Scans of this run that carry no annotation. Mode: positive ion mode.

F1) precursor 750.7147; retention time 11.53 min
m/z:109.098; intensity:10
m/z:196.867; intensity:10
m/z:256.819; intensity:13
m/z:258.813; intensity:11
m/z:312.783; intensity:11
m/z:314.779; intensity:10
m/z:370.739; intensity:25
m/z:371.767; intensity:14
m/z:372.740; intensity:26
m/z:374.734; intensity:29
m/z:378.728; intensity:10
m/z:380.739; intensity:11
m/z:423.740; intensity:12
m/z:425.745; intensity:17
m/z:427.736; intensity:32
m/z:428.697; intensity:34
m/z:429.736; intensity:16
m/z:430.698; intensity:100
m/z:432.694; intensity:50
m/z:434.692; intensity:47
m/z:480.746; intensity:16
m/z:481.707; intensity:11
m/z:482.740; intensity:11
m/z:485.690; intensity:19
m/z:486.654; intensity:33
m/z:487.700; intensity:15
m/z:488.653; intensity:34
m/z:489.694; intensity:12

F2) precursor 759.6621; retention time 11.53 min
m/z:198.857; intensity:19
m/z:254.825; intensity:16
m/z:256.822; intensity:22
m/z:258.813; intensity:26
m/z:291.093; intensity:14
m/z:312.778; intensity:15
m/z:314.778; intensity:23
m/z:323.117; intensity:11
m/z:370.747; intensity:19
m/z:372.736; intensity:14
m/z:374.735; intensity:14
m/z:428.700; intensity:15
m/z:430.700; intensity:32
m/z:431.729; intensity:12
m/z:432.694; intensity:49
m/z:434.694; intensity:25
m/z:436.687; intensity:28
m/z:486.656; intensity:15
m/z:487.694; intensity:14
m/z:488.651; intensity:73
m/z:490.652; intensity:100
m/z:492.651; intensity:55
m/z:494.653; intensity:22
m/z:544.614; intensity:27
m/z:545.636; intensity:15
m/z:546.612; intensity:45
m/z:548.610; intensity:61
m/z:550.604; intensity:39

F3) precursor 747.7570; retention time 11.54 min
m/z:239.102; intensity:17
m/z:242.954; intensity:16
m/z:256.817; intensity:20
m/z:316.774; intensity:20
m/z:327.131; intensity:16
m/z:343.175; intensity:16
m/z:367.778; intensity:30
m/z:369.775; intensity:28
m/z:370.739; intensity:17
m/z:371.775; intensity:33
m/z:372.738; intensity:89
m/z:374.734; intensity:70
m/z:374.795; intensity:15
m/z:376.735; intensity:27
m/z:378.731; intensity:17
m/z:401.809; intensity:16
m/z:425.743; intensity:53
m/z:427.735; intensity:60
m/z:428.698; intensity:71
m/z:429.742; intensity:31
m/z:430.697; intensity:100
m/z:431.730; intensity:23
m/z:432.696; intensity:28
m/z:480.748; intensity:22
m/z:482.731; intensity:37
m/z:483.705; intensity:40
m/z:485.681; intensity:32
m/z:654.341; intensity:16

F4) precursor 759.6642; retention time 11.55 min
m/z:80.946; intensity:9
m/z:123.036; intensity:9
m/z:194.098; intensity:11
m/z:254.822; intensity:19
m/z:256.820; intensity:18
m/z:314.779; intensity:47
m/z:316.776; intensity:14
m/z:370.739; intensity:14
m/z:372.734; intensity:14
m/z:374.735; intensity:35
m/z:376.729; intensity:14
m/z:389.113; intensity:9
m/z:428.703; intensity:24
m/z:430.699; intensity:29
m/z:432.694; intensity:38
m/z:434.705; intensity:21
m/z:436.255; intensity:9
m/z:436.718; intensity:11
m/z:482.559; intensity:9
m/z:488.657; intensity:24
m/z:490.651; intensity:100
m/z:492.653; intensity:43
m/z:544.612; intensity:21
m/z:546.614; intensity:47
m/z:548.616; intensity:37
m/z:550.609; intensity:22
m/z:604.588; intensity:12
m/z:681.044; intensity:10

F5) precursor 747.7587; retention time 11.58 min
m/z:175.101; intensity:14
m/z:200.860; intensity:15
m/z:256.816; intensity:21
m/z:264.988; intensity:13
m/z:314.780; intensity:16
m/z:318.782; intensity:21
m/z:326.007; intensity:13
m/z:369.781; intensity:14
m/z:370.744; intensity:47
m/z:372.738; intensity:55
m/z:374.738; intensity:43
m/z:376.731; intensity:19
m/z:424.789; intensity:16
m/z:425.741; intensity:35
m/z:427.742; intensity:21
m/z:428.703; intensity:42
m/z:429.728; intensity:20
m/z:430.698; intensity:100
m/z:431.735; intensity:24
m/z:432.694; intensity:23
m/z:476.749; intensity:15
m/z:480.741; intensity:23
m/z:481.706; intensity:22
m/z:482.731; intensity:16
m/z:483.708; intensity:18
m/z:484.736; intensity:14
m/z:633.149; intensity:13
m/z:651.020; intensity:13

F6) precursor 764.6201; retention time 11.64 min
m/z:254.823; intensity:69
m/z:256.820; intensity:51
m/z:258.817; intensity:38
m/z:314.777; intensity:46
m/z:316.773; intensity:24
m/z:370.742; intensity:22
m/z:372.742; intensity:53
m/z:374.737; intensity:29
m/z:376.738; intensity:35
m/z:428.703; intensity:22
m/z:430.699; intensity:73
m/z:432.694; intensity:100
m/z:434.691; intensity:49
m/z:436.691; intensity:29
m/z:488.654; intensity:43
m/z:490.653; intensity:89
m/z:492.651; intensity:31
m/z:546.618; intensity:44
m/z:548.614; intensity:77
m/z:550.610; intensity:73
m/z:552.612; intensity:39
m/z:554.601; intensity:21
m/z:602.584; intensity:18
m/z:604.571; intensity:24
m/z:606.568; intensity:20
m/z:608.576; intensity:22
m/z:662.536; intensity:18
m/z:666.536; intensity:21

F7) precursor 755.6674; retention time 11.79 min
m/z:97.074; intensity:19
m/z:196.863; intensity:20
m/z:198.863; intensity:25
m/z:202.869; intensity:14
m/z:254.824; intensity:27
m/z:256.823; intensity:44
m/z:314.778; intensity:24
m/z:336.929; intensity:16
m/z:358.440; intensity:15
m/z:370.744; intensity:25
m/z:372.738; intensity:47
m/z:378.145; intensity:14
m/z:379.325; intensity:15
m/z:428.699; intensity:29
m/z:430.698; intensity:63
m/z:432.695; intensity:100
m/z:432.743; intensity:14
m/z:434.690; intensity:45
m/z:436.689; intensity:25
m/z:485.698; intensity:38
m/z:486.661; intensity:81
m/z:488.658; intensity:95
m/z:488.753; intensity:14
m/z:490.654; intensity:95
m/z:492.654; intensity:45
m/z:541.650; intensity:25
m/z:543.656; intensity:17
m/z:546.613; intensity:38

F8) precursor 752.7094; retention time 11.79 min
m/z:254.822; intensity:18
m/z:256.818; intensity:22
m/z:258.818; intensity:37
m/z:369.800; intensity:15
m/z:372.743; intensity:40
m/z:374.733; intensity:25
m/z:376.736; intensity:29
m/z:378.735; intensity:14
m/z:427.735; intensity:21
m/z:428.698; intensity:25
m/z:429.730; intensity:15
m/z:430.699; intensity:57
m/z:431.732; intensity:16
m/z:432.692; intensity:97
m/z:434.690; intensity:66
m/z:434.760; intensity:15
m/z:436.689; intensity:21
m/z:436.771; intensity:14
m/z:483.694; intensity:28
m/z:484.728; intensity:14
m/z:485.689; intensity:33
m/z:486.655; intensity:57
m/z:488.654; intensity:100
m/z:490.653; intensity:24
m/z:533.733; intensity:15
m/z:538.696; intensity:15
m/z:541.660; intensity:21
m/z:543.662; intensity:15

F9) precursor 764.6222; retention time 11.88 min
m/z:168.038; intensity:17
m/z:196.860; intensity:19
m/z:200.861; intensity:21
m/z:215.153; intensity:18
m/z:254.829; intensity:16
m/z:256.821; intensity:51
m/z:258.818; intensity:34
m/z:314.774; intensity:18
m/z:316.775; intensity:35
m/z:370.740; intensity:29
m/z:372.737; intensity:34
m/z:390.860; intensity:25
m/z:428.704; intensity:21
m/z:430.696; intensity:45
m/z:432.697; intensity:72
m/z:434.689; intensity:31
m/z:436.681; intensity:23
m/z:446.669; intensity:22
m/z:488.658; intensity:100
m/z:490.653; intensity:51
m/z:492.653; intensity:63
m/z:546.623; intensity:21
m/z:548.612; intensity:88
m/z:550.608; intensity:89
m/z:552.606; intensity:44
m/z:604.578; intensity:26
m/z:606.569; intensity:65
m/z:608.571; intensity:17

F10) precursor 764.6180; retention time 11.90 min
m/z:196.865; intensity:38
m/z:254.822; intensity:41
m/z:256.823; intensity:43
m/z:258.817; intensity:67
m/z:312.787; intensity:20
m/z:334.743; intensity:16
m/z:370.742; intensity:28
m/z:372.738; intensity:47
m/z:374.736; intensity:22
m/z:390.706; intensity:15
m/z:390.852; intensity:18
m/z:428.702; intensity:55
m/z:430.693; intensity:35
m/z:432.695; intensity:93
m/z:434.688; intensity:18
m/z:486.654; intensity:34
m/z:488.658; intensity:21
m/z:490.652; intensity:63
m/z:544.625; intensity:20
m/z:546.615; intensity:61
m/z:548.615; intensity:100
m/z:550.608; intensity:77
m/z:604.571; intensity:31
m/z:604.635; intensity:19
m/z:606.568; intensity:48
m/z:608.570; intensity:19
m/z:617.684; intensity:16
m/z:647.480; intensity:17

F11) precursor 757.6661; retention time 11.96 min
m/z:81.027; intensity:10
m/z:175.135; intensity:10
m/z:196.866; intensity:10
m/z:254.821; intensity:38
m/z:256.820; intensity:42
m/z:258.812; intensity:11
m/z:314.776; intensity:18
m/z:365.918; intensity:11
m/z:370.748; intensity:12
m/z:372.737; intensity:25
m/z:374.733; intensity:12
m/z:386.722; intensity:10
m/z:408.186; intensity:11
m/z:428.697; intensity:13
m/z:430.694; intensity:27
m/z:432.692; intensity:30
m/z:434.693; intensity:37
m/z:483.913; intensity:10
m/z:485.738; intensity:10
m/z:486.658; intensity:11
m/z:487.683; intensity:14
m/z:488.654; intensity:58
m/z:490.651; intensity:100
m/z:505.134; intensity:11
m/z:543.653; intensity:10
m/z:544.618; intensity:22
m/z:546.611; intensity:23
m/z:548.608; intensity:29

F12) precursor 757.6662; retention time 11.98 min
m/z:140.905; intensity:21
m/z:162.044; intensity:13
m/z:198.860; intensity:18
m/z:233.176; intensity:15
m/z:254.819; intensity:29
m/z:256.823; intensity:37
m/z:265.062; intensity:12
m/z:312.782; intensity:25
m/z:314.778; intensity:18
m/z:370.746; intensity:13
m/z:372.739; intensity:25
m/z:374.738; intensity:26
m/z:376.727; intensity:13
m/z:428.702; intensity:28
m/z:430.697; intensity:51
m/z:432.697; intensity:43
m/z:434.692; intensity:57
m/z:485.699; intensity:21
m/z:486.661; intensity:25
m/z:487.707; intensity:16
m/z:488.654; intensity:100
m/z:489.697; intensity:22
m/z:490.652; intensity:67
m/z:494.650; intensity:35
m/z:544.614; intensity:42
m/z:546.610; intensity:48
m/z:548.609; intensity:20
m/z:550.615; intensity:16

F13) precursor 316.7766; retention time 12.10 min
m/z:49.964; intensity:42
m/z:80.946; intensity:27
m/z:82.942; intensity:52
m/z:96.052; intensity:35
m/z:105.031; intensity:31
m/z:107.062; intensity:34
m/z:140.067; intensity:100
m/z:140.901; intensity:34
m/z:147.060; intensity:31
m/z:152.011; intensity:36
m/z:173.076; intensity:31
m/z:174.969; intensity:42
m/z:186.806; intensity:29
m/z:187.097; intensity:29
m/z:198.862; intensity:34
m/z:200.864; intensity:35
m/z:213.111; intensity:29
m/z:216.113; intensity:31
m/z:232.142; intensity:36
m/z:242.158; intensity:27
m/z:243.115; intensity:32
m/z:255.108; intensity:36
m/z:256.121; intensity:28
m/z:256.816; intensity:31
m/z:262.118; intensity:29
m/z:278.155; intensity:32
m/z:301.118; intensity:42
m/z:315.120; intensity:45

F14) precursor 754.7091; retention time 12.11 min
m/z:97.072; intensity:13
m/z:137.095; intensity:11
m/z:140.930; intensity:12
m/z:147.016; intensity:12
m/z:237.117; intensity:11
m/z:254.823; intensity:24
m/z:256.818; intensity:14
m/z:258.814; intensity:18
m/z:316.795; intensity:13
m/z:370.744; intensity:20
m/z:372.740; intensity:28
m/z:374.735; intensity:22
m/z:430.696; intensity:38
m/z:431.729; intensity:12
m/z:432.694; intensity:93
m/z:434.689; intensity:40
m/z:436.693; intensity:22
m/z:483.708; intensity:20
m/z:485.697; intensity:37
m/z:486.657; intensity:39
m/z:488.654; intensity:100
m/z:489.688; intensity:12
m/z:490.653; intensity:48
m/z:492.654; intensity:22
m/z:509.239; intensity:11
m/z:543.675; intensity:14
m/z:544.615; intensity:13
m/z:546.614; intensity:19

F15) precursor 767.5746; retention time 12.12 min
m/z:254.822; intensity:64
m/z:256.820; intensity:43
m/z:258.816; intensity:26
m/z:314.779; intensity:26
m/z:367.784; intensity:25
m/z:370.742; intensity:20
m/z:372.739; intensity:35
m/z:374.742; intensity:44
m/z:376.732; intensity:24
m/z:378.720; intensity:20
m/z:428.697; intensity:26
m/z:430.696; intensity:51
m/z:432.694; intensity:38
m/z:434.686; intensity:41
m/z:436.686; intensity:20
m/z:448.676; intensity:20
m/z:486.655; intensity:21
m/z:488.656; intensity:53
m/z:490.655; intensity:100
m/z:546.615; intensity:21
m/z:548.615; intensity:29
m/z:550.608; intensity:24
m/z:552.602; intensity:29
m/z:554.592; intensity:21
m/z:604.579; intensity:19
m/z:606.567; intensity:64
m/z:608.567; intensity:20
m/z:610.553; intensity:29

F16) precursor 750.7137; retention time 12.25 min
m/z:150.065; intensity:15
m/z:196.864; intensity:28
m/z:233.019; intensity:13
m/z:254.062; intensity:16
m/z:254.823; intensity:19
m/z:256.821; intensity:17
m/z:258.820; intensity:17
m/z:271.090; intensity:15
m/z:312.817; intensity:13
m/z:316.774; intensity:13
m/z:344.842; intensity:14
m/z:370.739; intensity:36
m/z:372.737; intensity:42
m/z:376.734; intensity:29
m/z:425.742; intensity:27
m/z:427.737; intensity:18
m/z:428.703; intensity:56
m/z:429.732; intensity:32
m/z:430.700; intensity:100
m/z:432.694; intensity:89
m/z:434.695; intensity:38
m/z:480.746; intensity:19
m/z:482.745; intensity:15
m/z:483.703; intensity:44
m/z:485.698; intensity:23
m/z:486.653; intensity:55
m/z:488.656; intensity:35
m/z:693.301; intensity:13

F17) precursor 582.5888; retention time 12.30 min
m/z:82.947; intensity:13
m/z:172.851; intensity:10
m/z:177.063; intensity:10
m/z:183.099; intensity:12
m/z:190.028; intensity:11
m/z:198.861; intensity:10
m/z:200.910; intensity:10
m/z:215.996; intensity:10
m/z:251.971; intensity:15
m/z:261.073; intensity:11
m/z:272.737; intensity:15
m/z:281.295; intensity:28
m/z:282.277; intensity:100
m/z:283.280; intensity:18
m/z:285.288; intensity:11
m/z:286.121; intensity:16
m/z:290.780; intensity:14
m/z:296.316; intensity:10
m/z:299.303; intensity:42
m/z:327.202; intensity:11
m/z:338.119; intensity:9
m/z:352.117; intensity:10
m/z:365.130; intensity:10
m/z:380.765; intensity:12
m/z:434.678; intensity:11
m/z:463.162; intensity:11
m/z:537.533; intensity:22
m/z:566.968; intensity:10

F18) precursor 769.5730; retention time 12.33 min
m/z:80.946; intensity:20
m/z:254.824; intensity:100
m/z:256.823; intensity:72
m/z:258.813; intensity:80
m/z:312.780; intensity:20
m/z:314.778; intensity:33
m/z:357.184; intensity:26
m/z:370.740; intensity:35
m/z:372.741; intensity:47
m/z:374.739; intensity:50
m/z:376.734; intensity:31
m/z:399.814; intensity:20
m/z:430.698; intensity:80
m/z:432.695; intensity:94
m/z:434.691; intensity:32
m/z:446.674; intensity:22
m/z:486.661; intensity:21
m/z:488.659; intensity:24
m/z:490.656; intensity:47
m/z:492.650; intensity:78
m/z:546.614; intensity:40
m/z:548.613; intensity:22
m/z:550.611; intensity:32
m/z:552.606; intensity:34
m/z:604.570; intensity:21
m/z:606.571; intensity:38
m/z:608.567; intensity:30
m/z:610.555; intensity:26

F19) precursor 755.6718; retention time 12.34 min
m/z:185.110; intensity:13
m/z:198.864; intensity:16
m/z:221.078; intensity:12
m/z:254.830; intensity:13
m/z:254.841; intensity:12
m/z:256.822; intensity:36
m/z:258.817; intensity:20
m/z:316.788; intensity:17
m/z:372.739; intensity:20
m/z:374.732; intensity:22
m/z:399.026; intensity:13
m/z:428.704; intensity:36
m/z:429.727; intensity:11
m/z:430.697; intensity:49
m/z:432.695; intensity:63
m/z:434.693; intensity:27
m/z:436.679; intensity:13
m/z:438.680; intensity:14
m/z:485.699; intensity:16
m/z:486.659; intensity:26
m/z:487.700; intensity:22
m/z:488.657; intensity:78
m/z:490.654; intensity:100
m/z:491.685; intensity:12
m/z:492.652; intensity:31
m/z:541.656; intensity:12
m/z:544.620; intensity:16
m/z:546.613; intensity:45

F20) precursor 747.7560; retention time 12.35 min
m/z:117.060; intensity:19
m/z:209.097; intensity:22
m/z:209.836; intensity:18
m/z:254.818; intensity:50
m/z:258.029; intensity:19
m/z:270.789; intensity:18
m/z:315.844; intensity:23
m/z:318.773; intensity:22
m/z:341.796; intensity:20
m/z:365.930; intensity:19
m/z:370.745; intensity:47
m/z:371.788; intensity:30
m/z:372.741; intensity:93
m/z:374.737; intensity:73
m/z:376.736; intensity:44
m/z:422.789; intensity:18
m/z:424.778; intensity:29
m/z:425.745; intensity:66
m/z:427.740; intensity:39
m/z:428.700; intensity:36
m/z:429.736; intensity:51
m/z:430.698; intensity:100
m/z:432.691; intensity:25
m/z:459.706; intensity:19
m/z:482.746; intensity:28
m/z:483.704; intensity:33
m/z:485.702; intensity:20
m/z:559.084; intensity:20

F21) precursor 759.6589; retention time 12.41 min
m/z:101.068; intensity:11
m/z:198.859; intensity:16
m/z:254.821; intensity:32
m/z:256.818; intensity:24
m/z:258.812; intensity:19
m/z:312.782; intensity:22
m/z:314.780; intensity:12
m/z:316.773; intensity:11
m/z:370.736; intensity:14
m/z:372.738; intensity:26
m/z:374.732; intensity:21
m/z:376.741; intensity:13
m/z:388.730; intensity:11
m/z:428.701; intensity:23
m/z:430.697; intensity:17
m/z:432.699; intensity:21
m/z:434.686; intensity:12
m/z:436.688; intensity:20
m/z:486.656; intensity:14
m/z:488.654; intensity:48
m/z:490.651; intensity:100
m/z:494.652; intensity:16
m/z:544.615; intensity:30
m/z:544.677; intensity:12
m/z:546.612; intensity:56
m/z:548.611; intensity:55
m/z:550.607; intensity:15
m/z:604.563; intensity:11

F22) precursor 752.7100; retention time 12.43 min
m/z:164.926; intensity:11
m/z:254.824; intensity:28
m/z:256.819; intensity:22
m/z:272.965; intensity:11
m/z:275.035; intensity:14
m/z:314.775; intensity:16
m/z:319.103; intensity:11
m/z:370.736; intensity:18
m/z:372.739; intensity:13
m/z:373.774; intensity:15
m/z:374.735; intensity:19
m/z:378.729; intensity:25
m/z:428.701; intensity:26
m/z:429.730; intensity:17
m/z:430.697; intensity:83
m/z:430.734; intensity:14
m/z:432.691; intensity:89
m/z:434.695; intensity:26
m/z:436.688; intensity:17
m/z:480.743; intensity:13
m/z:482.751; intensity:18
m/z:483.695; intensity:14
m/z:485.695; intensity:13
m/z:486.658; intensity:42
m/z:487.689; intensity:23
m/z:488.655; intensity:100
m/z:490.659; intensity:27
m/z:542.685; intensity:15

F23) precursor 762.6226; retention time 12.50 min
m/z:198.864; intensity:26
m/z:254.824; intensity:64
m/z:256.819; intensity:61
m/z:258.819; intensity:23
m/z:260.810; intensity:27
m/z:310.984; intensity:24
m/z:312.786; intensity:33
m/z:314.775; intensity:21
m/z:316.776; intensity:22
m/z:372.736; intensity:66
m/z:426.147; intensity:21
m/z:428.699; intensity:42
m/z:430.696; intensity:36
m/z:432.698; intensity:98
m/z:434.689; intensity:35
m/z:486.660; intensity:43
m/z:488.657; intensity:49
m/z:490.587; intensity:27
m/z:490.653; intensity:88
m/z:544.616; intensity:47
m/z:546.613; intensity:100
m/z:548.613; intensity:98
m/z:550.606; intensity:73
m/z:552.610; intensity:35
m/z:554.602; intensity:35
m/z:602.568; intensity:37
m/z:604.578; intensity:59
m/z:606.580; intensity:45

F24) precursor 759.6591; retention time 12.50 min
m/z:198.860; intensity:17
m/z:254.824; intensity:31
m/z:256.822; intensity:24
m/z:258.825; intensity:14
m/z:312.776; intensity:13
m/z:314.779; intensity:14
m/z:316.774; intensity:17
m/z:325.013; intensity:14
m/z:370.740; intensity:15
m/z:372.746; intensity:23
m/z:374.733; intensity:21
m/z:376.731; intensity:23
m/z:428.705; intensity:14
m/z:430.696; intensity:47
m/z:432.696; intensity:29
m/z:434.694; intensity:39
m/z:436.686; intensity:17
m/z:438.692; intensity:18
m/z:486.658; intensity:36
m/z:487.683; intensity:15
m/z:488.656; intensity:50
m/z:490.653; intensity:76
m/z:492.651; intensity:100
m/z:545.677; intensity:16
m/z:546.613; intensity:56
m/z:548.610; intensity:38
m/z:550.610; intensity:43
m/z:604.574; intensity:28

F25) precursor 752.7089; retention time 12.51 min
m/z:181.077; intensity:13
m/z:196.865; intensity:15
m/z:254.825; intensity:30
m/z:256.817; intensity:14
m/z:276.034; intensity:12
m/z:314.780; intensity:19
m/z:316.780; intensity:21
m/z:344.023; intensity:12
m/z:351.839; intensity:15
m/z:370.738; intensity:18
m/z:372.742; intensity:17
m/z:374.736; intensity:38
m/z:376.732; intensity:24
m/z:425.724; intensity:14
m/z:428.701; intensity:34
m/z:430.696; intensity:100
m/z:431.747; intensity:14
m/z:432.694; intensity:89
m/z:434.693; intensity:38
m/z:436.691; intensity:14
m/z:483.699; intensity:21
m/z:486.659; intensity:31
m/z:487.698; intensity:18
m/z:488.657; intensity:49
m/z:489.703; intensity:16
m/z:490.028; intensity:14
m/z:490.656; intensity:36
m/z:505.050; intensity:14

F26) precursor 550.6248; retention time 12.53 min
m/z:80.944; intensity:11
m/z:95.086; intensity:12
m/z:97.062; intensity:13
m/z:125.052; intensity:13
m/z:163.121; intensity:14
m/z:198.862; intensity:43
m/z:216.914; intensity:12
m/z:246.080; intensity:13
m/z:254.826; intensity:10
m/z:256.821; intensity:10
m/z:258.817; intensity:10
m/z:260.816; intensity:23
m/z:282.310; intensity:10
m/z:284.282; intensity:11
m/z:288.841; intensity:11
m/z:298.346; intensity:18
m/z:316.978; intensity:11
m/z:319.016; intensity:12
m/z:334.041; intensity:9
m/z:391.224; intensity:9
m/z:435.184; intensity:11
m/z:481.305; intensity:13
m/z:483.331; intensity:10
m/z:483.759; intensity:11
m/z:489.385; intensity:12
m/z:510.788; intensity:13
m/z:516.103; intensity:11
m/z:550.627; intensity:100

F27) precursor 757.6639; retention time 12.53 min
m/z:152.961; intensity:14
m/z:166.123; intensity:15
m/z:179.068; intensity:16
m/z:200.865; intensity:14
m/z:217.122; intensity:14
m/z:256.818; intensity:42
m/z:258.819; intensity:26
m/z:260.816; intensity:16
m/z:312.772; intensity:16
m/z:372.732; intensity:48
m/z:428.703; intensity:33
m/z:430.699; intensity:41
m/z:432.693; intensity:58
m/z:434.686; intensity:45
m/z:436.687; intensity:39
m/z:486.656; intensity:42
m/z:488.654; intensity:68
m/z:489.689; intensity:16
m/z:490.653; intensity:100
m/z:490.745; intensity:19
m/z:492.651; intensity:52
m/z:494.702; intensity:16
m/z:541.653; intensity:26
m/z:543.648; intensity:20
m/z:544.623; intensity:48
m/z:546.609; intensity:70
m/z:548.614; intensity:24
m/z:639.058; intensity:15

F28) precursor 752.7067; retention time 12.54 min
m/z:138.900; intensity:12
m/z:237.059; intensity:12
m/z:254.822; intensity:17
m/z:254.851; intensity:12
m/z:256.820; intensity:16
m/z:258.816; intensity:21
m/z:312.786; intensity:12
m/z:314.775; intensity:17
m/z:370.748; intensity:19
m/z:372.740; intensity:20
m/z:374.738; intensity:32
m/z:376.730; intensity:32
m/z:428.699; intensity:54
m/z:430.698; intensity:70
m/z:432.694; intensity:100
m/z:434.690; intensity:40
m/z:436.690; intensity:21
m/z:481.680; intensity:12
m/z:482.736; intensity:18
m/z:483.699; intensity:13
m/z:485.697; intensity:39
m/z:486.656; intensity:43
m/z:487.697; intensity:12
m/z:488.655; intensity:82
m/z:489.767; intensity:12
m/z:490.655; intensity:23
m/z:536.703; intensity:12
m/z:542.701; intensity:13

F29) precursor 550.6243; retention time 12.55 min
m/z:82.940; intensity:12
m/z:87.978; intensity:15
m/z:122.025; intensity:15
m/z:126.994; intensity:17
m/z:140.907; intensity:15
m/z:147.012; intensity:15
m/z:148.013; intensity:11
m/z:165.020; intensity:12
m/z:175.000; intensity:11
m/z:196.869; intensity:16
m/z:208.125; intensity:14
m/z:254.818; intensity:12
m/z:256.821; intensity:21
m/z:258.822; intensity:21
m/z:267.120; intensity:12
m/z:313.269; intensity:14
m/z:319.905; intensity:12
m/z:327.889; intensity:13
m/z:375.222; intensity:15
m/z:383.186; intensity:12
m/z:401.290; intensity:11
m/z:443.509; intensity:12
m/z:493.297; intensity:15
m/z:495.286; intensity:15
m/z:508.566; intensity:12
m/z:509.117; intensity:16
m/z:547.333; intensity:13
m/z:550.628; intensity:100

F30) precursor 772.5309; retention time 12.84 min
m/z:80.944; intensity:36
m/z:198.868; intensity:35
m/z:254.825; intensity:62
m/z:256.820; intensity:80
m/z:258.818; intensity:61
m/z:312.780; intensity:46
m/z:314.782; intensity:45
m/z:369.786; intensity:24
m/z:370.741; intensity:23
m/z:372.737; intensity:74
m/z:374.734; intensity:50
m/z:376.732; intensity:31
m/z:378.714; intensity:26
m/z:428.697; intensity:61
m/z:430.695; intensity:79
m/z:432.692; intensity:100
m/z:434.688; intensity:51
m/z:450.655; intensity:22
m/z:488.658; intensity:26
m/z:546.619; intensity:21
m/z:548.612; intensity:38
m/z:550.604; intensity:35
m/z:552.599; intensity:31
m/z:606.569; intensity:44
m/z:610.563; intensity:31
m/z:664.521; intensity:36
m/z:668.528; intensity:24
m/z:770.613; intensity:22

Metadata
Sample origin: Porites
Mass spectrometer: maXis
Study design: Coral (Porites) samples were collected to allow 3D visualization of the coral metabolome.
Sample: material: coral tissue
Title: 3D Coral Metabolomics
